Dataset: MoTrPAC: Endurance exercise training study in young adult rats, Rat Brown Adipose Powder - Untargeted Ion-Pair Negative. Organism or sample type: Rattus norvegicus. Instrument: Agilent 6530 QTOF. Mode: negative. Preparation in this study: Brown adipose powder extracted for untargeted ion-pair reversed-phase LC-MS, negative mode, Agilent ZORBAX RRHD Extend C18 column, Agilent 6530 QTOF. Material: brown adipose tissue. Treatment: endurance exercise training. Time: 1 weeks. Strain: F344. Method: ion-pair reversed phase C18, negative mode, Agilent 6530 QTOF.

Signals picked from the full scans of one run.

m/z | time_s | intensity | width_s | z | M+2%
478.950 | 403 | 3.7e3 | 7 | - | -
841.008 | 403 | 3.4e3 | 7 | - | -
744.985 | 403 | 3.3e3 | 6 | - | -
907.044 | 403 | 3.3e3 | 4 | - | -
447.005 | 403 | 3.0e3 | 8 | - | -
468.990 | 403 | 2.8e3 | 7 | - | -
294.936 | 403 | 2.8e3 | 8 | - | -
470.997 | 403 | 2.7e3 | 8 | - | -
560.947 | 403 | 2.5e3 | 9 | - | -
366.953 | 403 | 2.4e3 | 7 | - | -
310.925 | 403 | 2.3e3 | 10 | - | -
662.983 | 403 | 2.1e3 | 11 | - | -
819.027 | 404 | 9.7e3 | 6 | 1 | -
420.923 | 404 | 5.0e3 | 9 | - | -
1007.009 | 404 | 4.7e3 | 5 | - | -
408.966 | 404 | 4.1e3 | 8 | - | -
916.999 | 404 | 4.0e3 | 5 | - | -
834.994 | 404 | 3.9e3 | 6 | 1 | -
1110.994 | 404 | 3.9e3 | 6 | - | -
437.056 | 404 | 3.8e3 | 7 | - | -
478.946 | 404 | 3.7e3 | 8 | - | -
1079.056 | 404 | 3.5e3 | 5 | - | -
178.885 | 404 | 3.5e3 | 10 | - | -
885.062 | 404 | 3.1e3 | 5 | - | -
1028.988 | 404 | 2.6e3 | 9 | - | -
830.982 | 404 | 2.3e3 | 4 | - | -
500.927 | 404 | 2.0e3 | 8 | - | -
991.041 | 405 | 9.9e3 | 6 | 1 | -
634.992 | 405 | 9.4e3 | 7 | - | -
656.974 | 405 | 7.6e3 | 8 | - | -
742.967 | 405 | 7.0e3 | 5 | - | -
1179.018 | 405 | 6.0e3 | 4 | 1 | -
1185.037 | 405 | 5.6e3 | 5 | 1 | -
940.973 | 405 | 5.5e3 | 7 | - | -
470.901 | 405 | 4.9e3 | 6 | - | -
1022.983 | 405 | 4.5e3 | 6 | 1 | 56
380.977 | 405 | 4.4e3 | 6 | - | -
650.960 | 405 | 4.0e3 | 5 | - | -
572.954 | 405 | 3.9e3 | 4 | - | -
985.022 | 405 | 3.9e3 | 5 | - | -
250.973 | 405 | 3.8e3 | 4 | - | -
1119.001 | 405 | 3.7e3 | 6 | 1 | -
914.980 | 405 | 3.6e3 | 4 | - | -
936.964 | 405 | 3.5e3 | 7 | - | -
467.901 | 405 | 3.4e3 | 5 | - | -
1194.996 | 405 | 3.3e3 | 5 | - | -
813.011 | 405 | 3.1e3 | 5 | - | -
308.930 | 405 | 3.0e3 | 7 | - | -
458.963 | 405 | 3.0e3 | 10 | - | -
666.057 | 405 | 2.9e3 | 6 | - | -
994.983 | 405 | 2.5e3 | 4 | - | -
422.921 | 405 | 2.3e3 | 7 | - | -
226.926 | 405 | 2.2e3 | 8 | - | -
466.918 | 405 | 2.1e3 | 6 | - | -
636.936 | 405 | 2.1e3 | 6 | - | -
1132.966 | 405 | 2.1e3 | 6 | - | -
306.893 | 405 | 2.0e3 | 4 | - | -
918.991 | 406 | 1.0e4 | 5 | 1 | -
746.978 | 406 | 9.2e3 | 7 | 1 | -
925.007 | 406 | 9.0e3 | 6 | 1 | 13
1112.986 | 406 | 8.0e3 | 6 | 1 | -
828.988 | 406 | 7.4e3 | 6 | - | -
574.964 | 406 | 7.2e3 | 7 | - | -
752.994 | 406 | 5.6e3 | 8 | - | -
464.925 | 406 | 5.1e3 | 6 | - | -
1016.967 | 406 | 5.0e3 | 5 | 1 | -
288.943 | 406 | 5.0e3 | 10 | - | -
592.936 | 406 | 4.8e3 | 7 | - | -
1075.037 | 406 | 4.5e3 | 5 | - | -
822.972 | 406 | 4.2e3 | 5 | - | -
764.950 | 406 | 3.8e3 | 6 | - | -
580.982 | 406 | 3.7e3 | 8 | - | -
496.918 | 406 | 3.4e3 | 7 | - | -
1130.958 | 406 | 3.3e3 | 5 | - | -
468.902 | 406 | 3.1e3 | 6 | - | -
1188.982 | 406 | 3.0e3 | 4 | - | -
570.282 | 406 | 2.4e3 | 6 | - | -
1104.989 | 406 | 2.3e3 | 5 | - | -
1000.998 | 406 | 2.2e3 | 4 | - | -
298.887 | 406 | 2.2e3 | 6 | - | -
1152.941 | 406 | 2.1e3 | 5 | - | -
668.932 | 406 | 2.0e3 | 5 | - | -
469.902 | 406 | 2.0e3 | 5 | - | -
850.969 | 407 | 4.2e3 | 8 | - | -
844.955 | 407 | 3.7e3 | 7 | - | -
946.986 | 407 | 3.3e3 | 8 | - | -
768.960 | 407 | 3.3e3 | 7 | - | -
672.943 | 407 | 3.3e3 | 9 | - | -
678.955 | 407 | 2.8e3 | 11 | - | -
1134.968 | 407 | 2.8e3 | 6 | - | -
494.045 | 407 | 2.6e3 | 8 | - | -
1044.965 | 407 | 2.0e3 | 13 | - | -
502.989 | 408 | 5.4e3 | 5 | - | -
524.971 | 408 | 4.3e3 | 5 | - | -
679.009 | 408 | 3.1e3 | 6 | - | -
504.985 | 408 | 2.6e3 | 4 | - | -
526.964 | 408 | 2.5e3 | 6 | - | -
373.023 | 409 | 1.0e4 | 5 | - | -
379.039 | 409 | 8.6e3 | 4 | - | -
395.004 | 409 | 8.6e3 | 4 | - | -
